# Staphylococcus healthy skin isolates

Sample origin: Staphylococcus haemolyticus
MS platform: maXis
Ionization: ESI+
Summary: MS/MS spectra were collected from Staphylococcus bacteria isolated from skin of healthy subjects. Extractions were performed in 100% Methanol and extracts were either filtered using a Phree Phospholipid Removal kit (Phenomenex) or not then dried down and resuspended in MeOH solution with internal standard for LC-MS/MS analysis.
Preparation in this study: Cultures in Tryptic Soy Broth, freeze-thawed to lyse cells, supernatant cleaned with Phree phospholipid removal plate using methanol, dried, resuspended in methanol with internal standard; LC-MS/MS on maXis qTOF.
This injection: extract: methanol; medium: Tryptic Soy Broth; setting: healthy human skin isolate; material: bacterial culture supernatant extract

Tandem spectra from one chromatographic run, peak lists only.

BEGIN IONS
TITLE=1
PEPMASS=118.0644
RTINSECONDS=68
91.0522 3
118.0644 100
END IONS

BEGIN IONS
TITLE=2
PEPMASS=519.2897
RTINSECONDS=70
187.0739 7
188.0674 7
205.0987 11
215.1409 8
244.1272 75
245.1285 21
277.1026 7
318.1649 9
391.1994 7
519.2933 100
END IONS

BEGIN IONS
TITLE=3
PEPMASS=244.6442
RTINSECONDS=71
129.1045 82
130.0472 38
146.0343 41
146.0651 45
147.0764 39
147.1125 66
180.1020 37
183.1480 38
209.1253 50
217.1306 100
END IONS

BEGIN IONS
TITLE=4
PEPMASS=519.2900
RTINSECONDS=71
129.1004 6
188.0689 9
205.0961 5
244.1276 89
245.1316 8
258.1631 6
259.0839 7
303.1356 8
391.1956 10
519.2935 100
END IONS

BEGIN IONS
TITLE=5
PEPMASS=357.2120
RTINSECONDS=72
199.1874 19
208.0984 18
226.1158 15
227.0970 25
242.1472 70
243.1487 27
244.1260 37
268.1610 21
340.1680 16
357.2086 100
END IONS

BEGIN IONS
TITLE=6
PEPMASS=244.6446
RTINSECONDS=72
84.0763 68
104.0532 57
121.0629 37
129.1002 49
146.0642 42
147.1138 75
171.0863 37
198.0733 40
217.1269 100
218.1327 36
END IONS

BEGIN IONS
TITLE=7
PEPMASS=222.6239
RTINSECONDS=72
84.0431 23
115.0871 21
120.0800 10
130.0474 100
173.1203 30
176.0527 10
199.1022 16
201.1154 10
213.1540 12
213.9730 13
END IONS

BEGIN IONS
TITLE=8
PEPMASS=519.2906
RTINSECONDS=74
129.1016 7
147.0755 10
244.1263 66
245.1301 15
259.0794 7
276.1647 6
302.1279 8
303.1352 7
391.1962 8
519.2913 100
END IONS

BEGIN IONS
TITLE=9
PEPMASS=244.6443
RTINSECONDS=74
104.0507 49
120.0782 43
129.0942 34
130.0826 40
147.0719 38
181.0938 37
184.1542 31
217.1304 100
226.1193 34
227.0941 39
END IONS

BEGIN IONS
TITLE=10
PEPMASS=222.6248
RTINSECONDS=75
84.0398 21
89.0311 16
95.0628 15
116.0558 19
130.0239 24
130.0495 100
173.1204 36
185.1675 34
201.1002 18
207.1215 18
END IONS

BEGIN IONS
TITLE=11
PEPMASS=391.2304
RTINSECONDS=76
116.0701 25
230.1354 21
244.1237 18
244.1558 27
245.1275 17
309.1743 27
357.2016 25
375.2065 27
389.1974 25
391.2323 100
END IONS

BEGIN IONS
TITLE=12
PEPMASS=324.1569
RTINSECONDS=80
96.0443 24
120.0621 22
166.0372 37
173.1282 21
201.1276 21
211.1439 22
235.1037 25
272.1347 100
283.0356 24
324.1566 24
END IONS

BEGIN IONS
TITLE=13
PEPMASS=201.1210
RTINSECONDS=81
128.1061 8
155.0841 7
155.1202 4
173.0523 2
173.1228 23
174.0898 4
174.1310 3
183.1140 2
195.0459 3
201.1203 100
END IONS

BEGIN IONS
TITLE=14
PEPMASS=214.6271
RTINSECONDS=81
84.0446 37
118.0770 19
130.0492 100
159.0179 18
167.0818 18
170.0895 18
173.0982 22
185.1219 29
188.0657 33
213.1255 35
END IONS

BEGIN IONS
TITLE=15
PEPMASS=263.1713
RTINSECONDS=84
86.0933 11
98.0606 10
129.1009 15
147.1098 17
157.1324 100
167.0822 9
185.1258 61
188.0655 27
244.1637 91
245.1692 10
END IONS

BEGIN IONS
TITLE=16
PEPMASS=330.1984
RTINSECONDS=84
116.0683 9
201.0845 17
211.1367 16
213.1584 9
217.1163 33
218.1160 25
226.1210 10
243.1367 9
314.1746 10
330.1965 100
END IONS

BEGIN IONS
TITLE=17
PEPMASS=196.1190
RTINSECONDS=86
84.0815 12
95.0646 11
103.0529 10
120.0573 15
120.0795 100
130.0856 18
147.1135 13
169.1318 35
177.0678 20
196.1216 28
END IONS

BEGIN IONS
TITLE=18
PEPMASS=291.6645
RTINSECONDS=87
129.1027 49
132.0660 59
185.1284 33
215.1410 81
219.1582 100
240.0783 41
240.1308 58
245.1609 34
247.1020 42
247.1560 38
END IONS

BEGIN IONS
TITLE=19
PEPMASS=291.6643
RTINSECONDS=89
129.0654 31
132.0703 31
201.0990 63
219.1621 69
227.0970 37
240.1180 40
247.1056 100
247.1419 37
275.1602 34
283.1577 48
END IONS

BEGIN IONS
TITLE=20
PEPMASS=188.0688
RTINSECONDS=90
103.1069 2
105.9338 2
142.0677 10
144.0772 7
146.0580 26
161.0709 10
171.0842 5
171.1164 7
172.0672 11
188.0667 100
END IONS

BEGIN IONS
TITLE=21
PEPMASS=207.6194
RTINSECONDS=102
102.0599 12
115.0834 16
130.0483 100
143.0790 10
143.1164 33
166.1217 11
171.1106 32
176.1310 10
189.0813 14
199.1072 23
END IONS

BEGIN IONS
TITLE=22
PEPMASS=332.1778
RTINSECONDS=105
116.0609 56
120.0663 51
187.1075 51
215.0967 72
229.1531 57
233.1150 59
258.1213 53
316.1304 55
330.2126 87
332.1789 100
END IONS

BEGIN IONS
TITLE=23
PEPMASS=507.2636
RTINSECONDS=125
110.0711 31
129.1019 13
169.0977 14
244.1293 14
244.1623 43
266.1538 16
292.1620 18
391.2330 18
505.2574 15
507.2580 100
END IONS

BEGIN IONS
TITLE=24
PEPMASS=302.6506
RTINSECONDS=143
102.0515 9
116.0703 100
136.0737 27
169.1323 26
171.1107 7
197.1260 13
227.1013 35
233.1270 35
261.1212 38
262.1198 11
END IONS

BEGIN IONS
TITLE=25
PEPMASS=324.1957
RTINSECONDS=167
116.0696 100
120.0784 14
171.1479 13
181.1064 13
185.1628 13
192.0763 16
199.1440 12
209.1020 48
261.1342 11
322.1862 45
END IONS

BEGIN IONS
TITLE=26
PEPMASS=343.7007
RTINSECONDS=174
116.0688 34
197.1005 11
213.0822 8
213.1513 10
214.1281 18
225.1040 11
229.1518 100
230.1532 13
243.1311 9
253.0936 10
END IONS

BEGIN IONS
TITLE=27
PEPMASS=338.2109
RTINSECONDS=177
86.0943 11
110.0701 13
116.0698 100
178.1361 10
215.1364 13
223.1521 13
237.1344 38
251.1452 15
261.1296 12
279.1459 12
END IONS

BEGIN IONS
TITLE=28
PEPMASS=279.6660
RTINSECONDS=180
86.0973 9
120.0799 100
166.0841 76
169.1321 16
171.1456 53
182.1165 12
197.1238 18
199.1434 60
200.1472 9
263.1339 15
END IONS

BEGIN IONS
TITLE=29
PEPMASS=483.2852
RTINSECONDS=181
183.1475 12
211.1412 13
215.1367 100
216.1405 10
294.1799 4
308.1926 5
316.1807 12
END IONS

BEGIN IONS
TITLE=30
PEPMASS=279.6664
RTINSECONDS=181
120.0800 100
166.0878 29
167.1108 18
169.1324 15
171.1489 16
180.0990 13
182.1170 17
183.1215 12
199.1391 16
263.1378 19
END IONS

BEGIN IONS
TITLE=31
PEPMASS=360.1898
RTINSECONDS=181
112.1042 34
228.1347 49
229.1391 39
244.1313 35
244.1653 35
263.1373 100
339.2018 34
343.2183 35
358.2127 34
358.6822 34
END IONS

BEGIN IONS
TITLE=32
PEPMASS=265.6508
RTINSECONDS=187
86.0964 34
120.0834 37
127.0875 59
132.0995 20
155.0789 100
156.0916 21
183.1434 25
217.1274 22
228.1576 22
256.1462 62
END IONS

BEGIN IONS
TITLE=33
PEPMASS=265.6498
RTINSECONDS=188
86.0975 57
115.0801 38
120.0819 40
127.0868 100
155.0795 97
164.1008 44
217.1292 50
229.1470 37
247.1432 40
256.1421 70
END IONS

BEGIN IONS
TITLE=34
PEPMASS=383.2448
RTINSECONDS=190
147.0742 13
169.1319 9
185.1624 32
211.1392 9
213.1571 31
227.1014 9
244.1263 100
245.1306 10
310.2086 10
326.2400 12
END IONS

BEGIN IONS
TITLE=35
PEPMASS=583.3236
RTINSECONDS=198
116.0658 100
183.1478 44
229.1550 94
230.1133 67
230.1596 32
231.0958 33
244.1252 32
245.1109 57
334.1699 45
578.3004 34
END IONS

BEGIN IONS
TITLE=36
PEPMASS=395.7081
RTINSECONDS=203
86.0972 25
120.0781 22
217.1325 29
229.1517 100
233.1243 26
237.1267 26
245.1264 38
261.1172 18
350.2155 22
394.1913 19
END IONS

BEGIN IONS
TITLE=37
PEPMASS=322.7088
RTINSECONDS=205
86.0924 25
116.0702 81
162.0870 29
174.1137 26
178.1332 100
189.0719 21
235.1232 27
291.2127 50
319.2018 37
321.1808 37
END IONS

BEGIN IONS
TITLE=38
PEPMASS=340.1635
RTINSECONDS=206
182.0800 7
190.1021 10
198.1253 6
206.1270 8
229.1498 7
234.1201 74
235.1256 14
243.1145 6
338.1694 6
340.1638 100
END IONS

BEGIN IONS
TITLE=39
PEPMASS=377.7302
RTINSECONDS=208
183.1345 81
197.1273 94
199.1307 71
207.1111 63
229.1592 100
230.1599 69
240.1641 74
284.1137 85
293.1250 62
312.1266 68
END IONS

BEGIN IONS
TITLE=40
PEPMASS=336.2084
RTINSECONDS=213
86.0941 42
120.0789 97
126.0556 23
132.1017 100
171.1495 69
180.1045 17
195.1124 36
199.1420 73
217.1305 21
296.1944 17
END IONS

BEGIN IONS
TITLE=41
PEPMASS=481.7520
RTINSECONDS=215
116.0664 39
120.0797 83
171.1117 69
211.1382 39
215.1308 68
223.1034 91
229.1520 100
235.1110 41
244.1230 90
479.2664 37
END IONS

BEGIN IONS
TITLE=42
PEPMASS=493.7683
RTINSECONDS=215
116.0677 100
183.1484 24
217.1322 32
229.1523 56
235.1405 33
245.1263 23
263.1384 47
365.2160 24
383.2230 28
491.2336 20
END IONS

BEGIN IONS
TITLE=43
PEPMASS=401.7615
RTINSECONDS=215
116.0704 17
183.1453 8
229.1526 100
230.1532 12
234.1187 15
251.1452 34
252.1525 11
261.1330 11
364.2344 20
376.1888 7
END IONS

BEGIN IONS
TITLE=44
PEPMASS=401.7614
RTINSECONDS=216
116.0730 12
183.1412 11
229.1522 100
230.1558 15
234.1231 16
251.1466 38
252.1494 15
364.2321 20
365.2213 9
376.1918 14
END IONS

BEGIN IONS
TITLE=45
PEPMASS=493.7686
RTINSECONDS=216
116.0697 100
136.0778 16
199.1432 20
211.1407 14
217.1335 28
229.1506 62
235.1428 24
245.1235 15
263.1360 34
337.2222 29
END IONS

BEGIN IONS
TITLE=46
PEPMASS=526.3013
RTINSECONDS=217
171.0883 42
181.0921 13
215.1324 32
227.1490 22
229.1539 40
312.1687 42
395.2264 18
413.2231 19
414.2219 14
526.2977 100
END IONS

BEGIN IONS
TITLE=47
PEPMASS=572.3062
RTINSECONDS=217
211.1449 23
217.1336 19
229.1529 100
230.1113 48
230.1530 21
244.1299 15
245.1176 26
344.1572 23
344.1832 15
572.3057 29
END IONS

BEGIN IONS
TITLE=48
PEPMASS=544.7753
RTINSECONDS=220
116.0705 65
211.1018 27
229.1514 100
230.1129 15
230.1578 19
325.1426 12
326.2080 12
343.1663 15
454.2090 11
538.2323 11
END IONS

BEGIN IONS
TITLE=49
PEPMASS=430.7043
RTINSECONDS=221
195.1517 23
199.1489 23
229.1503 100
253.1090 30
281.1564 30
299.0974 33
326.1609 23
327.1534 22
330.1275 24
428.1846 25
END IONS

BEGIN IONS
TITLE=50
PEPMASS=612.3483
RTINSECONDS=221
116.0719 17
174.0649 65
217.1270 20
229.1537 24
230.1144 89
245.1129 100
259.1544 62
287.1449 68
288.1525 20
342.1776 21
END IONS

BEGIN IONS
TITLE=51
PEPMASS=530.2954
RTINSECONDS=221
116.0739 22
215.1376 74
216.1455 17
226.1214 18
229.1530 100
230.1531 22
244.1217 25
302.1469 28
325.1674 16
530.2982 73
END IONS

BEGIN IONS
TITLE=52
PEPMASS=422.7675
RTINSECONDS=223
86.0810 30
116.0691 77
120.0523 29
120.0763 33
213.1402 28
215.1355 35
217.1336 42
229.1493 100
265.1760 48
363.1779 28
END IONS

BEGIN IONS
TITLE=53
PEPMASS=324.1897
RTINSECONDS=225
119.0894 33
151.1251 33
165.1031 42
167.1160 33
179.1133 54
207.1114 92
208.1168 100
220.1479 58
279.0869 39
321.9687 39
END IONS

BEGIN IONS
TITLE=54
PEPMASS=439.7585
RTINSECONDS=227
183.1458 11
193.0936 6
216.0983 6
229.1524 100
230.1529 7
247.1592 7
255.1589 11
275.1538 8
417.2513 5
438.2165 8
END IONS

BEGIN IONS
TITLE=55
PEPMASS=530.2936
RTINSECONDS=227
116.0736 10
167.1107 12
183.1533 13
215.1347 15
217.1436 9
229.1549 100
244.1311 10
283.1154 8
384.1631 8
530.2972 40
END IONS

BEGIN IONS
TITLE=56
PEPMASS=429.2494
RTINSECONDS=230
158.0833 31
183.1454 27
215.1364 45
285.1232 21
298.1737 42
299.1747 24
316.1666 25
317.1754 24
387.1487 23
429.2469 100
END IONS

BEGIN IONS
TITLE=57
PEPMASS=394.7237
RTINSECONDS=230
116.0699 15
143.1041 13
147.0574 15
194.1152 30
223.1427 100
224.1525 18
229.1509 96
262.1384 17
279.1267 39
350.2048 28
END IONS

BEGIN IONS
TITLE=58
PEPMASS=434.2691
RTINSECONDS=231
86.0965 18
132.1024 36
169.1292 38
197.1230 34
294.1839 15
295.1834 15
296.1963 100
367.2643 18
393.2442 16
395.2628 48
END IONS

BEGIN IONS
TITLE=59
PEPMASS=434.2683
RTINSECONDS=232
132.0977 30
169.1315 41
197.1244 26
217.1274 15
295.6931 12
296.1928 100
342.1750 19
365.2599 13
367.2687 13
395.2682 45
END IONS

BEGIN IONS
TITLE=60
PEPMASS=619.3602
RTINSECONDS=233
185.1619 28
213.1595 55
217.1312 25
229.1460 22
245.1261 24
312.2261 65
344.1820 100
345.1828 27
455.2628 24
583.3219 26
END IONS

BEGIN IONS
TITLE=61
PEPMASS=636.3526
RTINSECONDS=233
166.0827 100
171.1504 51
227.0994 40
229.1536 63
245.1216 59
265.1527 39
342.1801 44
376.1805 36
491.2419 69
492.2504 38
END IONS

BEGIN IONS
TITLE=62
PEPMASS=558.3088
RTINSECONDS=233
116.0679 19
215.1388 24
219.1122 21
223.1105 18
229.1599 42
236.1358 65
237.1229 25
263.1402 25
264.1282 100
360.1905 48
END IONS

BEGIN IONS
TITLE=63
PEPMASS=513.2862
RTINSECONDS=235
171.1476 39
199.1407 94
201.1236 46
226.1109 46
229.1549 84
245.0808 34
245.1093 100
263.1399 63
283.1058 36
298.1161 36
END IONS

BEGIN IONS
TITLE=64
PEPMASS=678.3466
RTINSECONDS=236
229.1558 100
230.1155 60
233.1296 69
244.1274 91
245.1104 95
259.0611 52
325.1289 54
353.1309 67
376.1852 60
678.3496 71
END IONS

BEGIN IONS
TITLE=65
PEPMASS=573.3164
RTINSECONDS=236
148.0615 17
183.1468 26
215.1332 18
229.1522 100
230.1096 28
230.1541 24
245.1284 17
247.0726 14
344.1792 32
360.1948 14
END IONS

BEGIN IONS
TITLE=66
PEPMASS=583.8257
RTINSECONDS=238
213.1567 37
229.1568 26
241.1566 41
244.1339 31
245.1157 32
263.1313 24
264.1378 23
344.1795 100
360.1864 39
455.2577 32
END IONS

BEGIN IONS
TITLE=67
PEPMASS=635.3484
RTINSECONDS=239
173.1259 47
217.1303 45
229.1506 74
230.1107 61
244.1319 44
284.1307 45
314.1675 47
344.1792 100
478.2520 43
611.3359 39
END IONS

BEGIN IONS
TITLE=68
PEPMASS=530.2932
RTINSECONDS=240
110.0520 32
226.1176 29
227.1090 29
229.1529 100
292.0731 30
325.1597 47
327.2098 28
328.2188 30
432.1735 32
530.2950 100
END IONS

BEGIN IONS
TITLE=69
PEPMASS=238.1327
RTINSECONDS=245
105.0332 2
117.0536 2
121.0746 11
163.0795 6
168.0883 2
177.1121 1
193.1301 1
194.1011 1
198.0945 2
238.1321 100
END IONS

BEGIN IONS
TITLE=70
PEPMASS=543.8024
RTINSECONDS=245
116.0707 100
218.0964 6
229.1528 24
230.1102 7
230.1582 8
233.1086 5
233.1390 9
244.1274 6
245.1214 7
395.4869 5
END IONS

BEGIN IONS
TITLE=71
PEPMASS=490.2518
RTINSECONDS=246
116.0718 7
138.0805 7
183.1468 8
229.1548 100
230.1543 12
244.1261 8
263.1365 11
279.1667 10
359.1557 21
435.1657 6
END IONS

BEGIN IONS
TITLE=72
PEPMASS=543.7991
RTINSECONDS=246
116.0696 100
117.0735 17
183.1453 8
211.1389 8
215.1248 9
227.0885 8
229.1514 50
230.1465 9
233.1230 11
326.2050 24
END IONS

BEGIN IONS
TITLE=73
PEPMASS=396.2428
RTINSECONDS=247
120.0771 19
185.1107 23
195.0947 17
212.1164 85
219.1238 17
229.1479 100
280.1781 18
308.1420 23
325.1943 27
353.1962 39
END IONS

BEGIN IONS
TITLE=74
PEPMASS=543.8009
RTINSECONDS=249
116.0675 100
120.0709 32
207.1120 59
220.0784 34
229.1489 99
233.1337 85
244.1275 59
263.1300 50
268.1392 34
475.2051 47
END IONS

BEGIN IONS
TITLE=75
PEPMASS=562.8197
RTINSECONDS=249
169.1063 18
170.0585 28
185.0919 24
199.1147 26
227.0973 31
229.1546 100
245.1098 19
342.1796 26
344.1801 75
473.2782 19
END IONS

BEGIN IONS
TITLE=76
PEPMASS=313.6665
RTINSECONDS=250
116.0718 73
178.0494 16
188.0412 31
206.0540 25
273.1309 100
274.1401 62
277.2149 30
301.0845 21
301.1265 73
302.1218 23
END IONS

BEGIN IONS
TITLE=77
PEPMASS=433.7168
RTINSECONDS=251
118.0884 38
180.0996 15
247.1185 14
251.1357 46
279.1327 28
306.2122 100
307.2280 28
331.1445 16
373.1522 18
376.1808 20
END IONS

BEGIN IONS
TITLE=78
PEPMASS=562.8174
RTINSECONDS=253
116.0710 41
183.1093 39
199.1067 55
199.1418 54
217.1189 48
218.1428 41
227.1022 61
229.1569 100
245.1264 61
344.1808 67
END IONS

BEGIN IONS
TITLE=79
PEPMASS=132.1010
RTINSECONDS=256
86.0960 12
132.1004 100
END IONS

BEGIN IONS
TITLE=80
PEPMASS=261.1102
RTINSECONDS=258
107.0311 9
115.0395 18
120.0792 18
214.1140 21
219.1115 15
220.1119 12
242.1212 14
261.1077 100
END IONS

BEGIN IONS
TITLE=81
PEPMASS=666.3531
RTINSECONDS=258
116.0703 34
180.1021 27
229.1482 28
245.1132 100
279.1732 73
307.1565 47
326.1988 29
341.1784 28
404.2205 27
666.3434 44
END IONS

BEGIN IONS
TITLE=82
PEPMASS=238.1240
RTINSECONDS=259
107.0475 10
159.1138 4
163.0657 6
178.0649 12
192.1197 8
193.1184 6
194.0847 9
219.1308 7
223.1112 7
238.1258 100
END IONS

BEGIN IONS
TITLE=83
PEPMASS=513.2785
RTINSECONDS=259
177.0602 16
197.1155 19
199.1444 45
217.1366 29
227.1082 16
237.1136 26
245.1133 100
283.1313 16
342.1730 17
358.2166 23
END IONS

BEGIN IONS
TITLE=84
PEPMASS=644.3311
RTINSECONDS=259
227.1152 7
229.1523 100
230.1547 14
241.1147 7
255.1108 24
257.1455 14
340.1876 17
388.1963 7
416.1839 11
644.3330 24
END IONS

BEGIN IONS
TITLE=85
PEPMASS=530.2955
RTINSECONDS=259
153.0951 13
155.0825 18
169.1339 15
229.1524 100
230.1553 15
231.1593 15
302.1494 15
338.2060 17
366.2016 23
466.6902 15
END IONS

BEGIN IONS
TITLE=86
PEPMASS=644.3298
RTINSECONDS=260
183.1182 22
229.1522 100
255.1083 32
257.1482 28
283.1070 32
340.1887 31
360.1940 31
380.1543 26
416.1890 25
644.3368 62
END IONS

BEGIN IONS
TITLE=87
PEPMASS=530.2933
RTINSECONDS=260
127.0879 30
200.0683 61
229.1526 94
271.1399 25
299.1385 45
300.1457 50
305.0886 20
366.1868 27
528.2034 19
530.2972 100
END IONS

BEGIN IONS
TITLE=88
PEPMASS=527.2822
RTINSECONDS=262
86.0934 23
117.0646 29
200.0702 67
229.1560 27
230.1557 26
253.1137 28
271.1447 36
284.1284 29
299.1380 100
312.1620 33
END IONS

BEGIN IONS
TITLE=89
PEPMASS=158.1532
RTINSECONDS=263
82.0915 5
102.0917 6
158.1515 100
END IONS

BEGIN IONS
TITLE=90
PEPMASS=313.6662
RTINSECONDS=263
116.0680 100
206.0590 11
211.1365 11
229.1530 10
231.1185 17
273.1371 42
275.1126 12
301.1013 16
301.1272 34
302.1292 12
END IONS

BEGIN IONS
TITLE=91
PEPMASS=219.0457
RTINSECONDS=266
141.0023 9
172.9453 6
183.1289 12
195.9681 22
203.1424 20
205.0216 19
219.0440 100
END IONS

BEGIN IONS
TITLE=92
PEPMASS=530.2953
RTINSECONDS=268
222.1915 19
229.1569 100
236.1313 16
243.1347 17
257.0540 15
284.1459 15
355.0036 22
512.2455 25
528.3060 20
530.2935 39
END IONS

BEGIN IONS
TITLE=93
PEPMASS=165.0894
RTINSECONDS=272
106.0405 5
109.0717 4
120.0797 5
122.9911 5
123.0228 2
123.0428 5
147.0532 5
165.0905 100
END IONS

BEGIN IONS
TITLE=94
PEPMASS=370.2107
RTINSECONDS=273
183.1461 16
206.0442 11
229.1525 95
230.1544 35
231.1681 11
237.2074 15
273.1350 100
301.1319 60
302.1294 15
323.0442 11
END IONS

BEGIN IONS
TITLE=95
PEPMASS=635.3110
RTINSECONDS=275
116.0693 20
233.1297 22
260.1192 22
261.1163 37
357.1759 100
376.2010 21
492.2599 21
520.2466 68
521.2493 34
635.3193 47
END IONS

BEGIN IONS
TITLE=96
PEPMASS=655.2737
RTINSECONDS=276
229.1538 5
244.1361 5
413.1523 5
440.2385 5
464.2134 7
478.2341 6
523.2281 9
537.2361 5
596.2625 18
655.2740 100
END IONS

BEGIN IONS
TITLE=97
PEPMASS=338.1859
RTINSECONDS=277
132.0989 47
168.0550 54
185.1606 64
218.1422 58
232.1033 69
244.1311 50
247.1071 50
252.1080 100
273.2203 50
308.0940 48
END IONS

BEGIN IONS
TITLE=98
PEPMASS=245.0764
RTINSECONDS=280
120.0783 15
181.0769 4
198.0128 4
209.1511 6
211.1073 4
217.1334 3
245.0747 100
END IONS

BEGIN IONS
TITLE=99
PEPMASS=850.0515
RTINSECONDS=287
233.0632 10
299.9288 13
583.9675 20
675.9812 16
676.8663 10
676.9779 12
807.8976 11
808.0010 100
808.9818 11
850.0453 18
END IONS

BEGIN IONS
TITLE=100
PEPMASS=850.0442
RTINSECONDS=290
154.0812 7
348.9761 6
359.9426 7
360.9312 7
543.9515 8
583.9812 8
675.9926 7
807.7476 6
808.0008 100
809.0074 18
END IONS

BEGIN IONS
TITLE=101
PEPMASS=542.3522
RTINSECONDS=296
203.1750 19
215.1353 42
216.1393 18
229.1839 16
233.0796 16
316.1577 19
344.2028 18
506.2764 16
506.3279 100
507.3279 36
END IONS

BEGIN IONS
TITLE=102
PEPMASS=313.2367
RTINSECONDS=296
167.0574 17
185.0711 49
185.1211 11
213.0666 16
248.1146 25
259.2102 23
260.2022 11
266.1264 100
267.1373 16
277.2143 19
END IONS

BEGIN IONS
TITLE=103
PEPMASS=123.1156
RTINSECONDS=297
81.0432 17
81.0709 24
95.0778 12
123.1143 100
END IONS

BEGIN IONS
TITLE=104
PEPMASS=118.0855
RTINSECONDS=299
95.0173 29
118.0860 100
END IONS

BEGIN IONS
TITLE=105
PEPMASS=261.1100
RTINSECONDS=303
129.1063 12
136.0775 13
191.1775 16
196.9723 10
211.0256 16
219.1121 15
237.1016 8
242.1413 19
261.1085 100
END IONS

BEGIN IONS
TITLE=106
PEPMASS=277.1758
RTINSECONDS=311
144.1229 9
165.0624 5
209.1552 7
220.1125 6
225.0358 3
237.1409 8
254.9258 6
259.1040 6
277.1782 100
END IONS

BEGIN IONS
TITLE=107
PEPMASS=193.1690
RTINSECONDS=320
109.0716 11
137.1102 12
149.0749 10
167.0699 9
185.0164 12
193.1652 100
END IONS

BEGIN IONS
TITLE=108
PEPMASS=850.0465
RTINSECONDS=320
215.1456 12
229.9241 18
247.9250 12
258.9615 13
543.9530 16
675.9849 12
677.0026 15
807.8937 20
807.9979 100
850.0440 35
END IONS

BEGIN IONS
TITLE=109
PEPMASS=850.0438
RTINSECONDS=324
427.1166 8
451.9507 12
543.9518 18
584.9905 10
637.9515 9
675.9962 9
807.8047 9
808.0007 100
809.0110 22
850.0461 46
END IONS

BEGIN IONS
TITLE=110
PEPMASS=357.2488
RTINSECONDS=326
151.1454 18
212.1401 19
241.0459 22
283.1824 18
301.1887 57
303.1081 18
317.1069 17
317.9706 26
355.1857 14
357.2484 100
END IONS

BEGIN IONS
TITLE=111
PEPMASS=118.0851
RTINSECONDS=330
118.0534 27
118.0876 100
118.2034 4
118.3293 6
END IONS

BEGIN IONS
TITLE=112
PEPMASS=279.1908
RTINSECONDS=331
123.1138 14
129.1105 12
217.0958 6
233.1271 7
241.9917 5
279.1890 100
END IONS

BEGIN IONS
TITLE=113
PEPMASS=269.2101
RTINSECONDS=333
95.0890 23
125.0972 30
183.1525 31
219.0205 17
227.2348 29
228.9678 17
251.1980 100
END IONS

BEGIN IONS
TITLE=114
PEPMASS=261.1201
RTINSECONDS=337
154.0780 51
197.1322 56
200.1973 58
222.1790 100
245.1408 61
END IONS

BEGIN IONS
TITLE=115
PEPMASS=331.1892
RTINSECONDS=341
171.1288 7
176.0642 4
181.0284 8
265.2148 7
273.1929 8
276.1677 7
277.0996 8
299.2636 8
325.0369 13
331.1856 100
END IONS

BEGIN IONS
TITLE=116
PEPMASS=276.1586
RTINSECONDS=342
80.9469 15
162.0916 15
211.0193 18
213.1387 14
221.1071 15
257.2285 19
260.1156 15
273.9365 17
274.2725 21
276.1568 100
END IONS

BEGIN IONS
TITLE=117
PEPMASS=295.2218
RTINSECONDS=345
141.0495 28
181.0719 14
197.1242 17
222.1217 14
249.1719 19
275.0178 20
275.2547 16
277.2054 5
278.2193 20
295.2256 100
END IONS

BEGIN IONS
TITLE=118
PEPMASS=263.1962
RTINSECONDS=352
261.1047 13
263.1939 100
END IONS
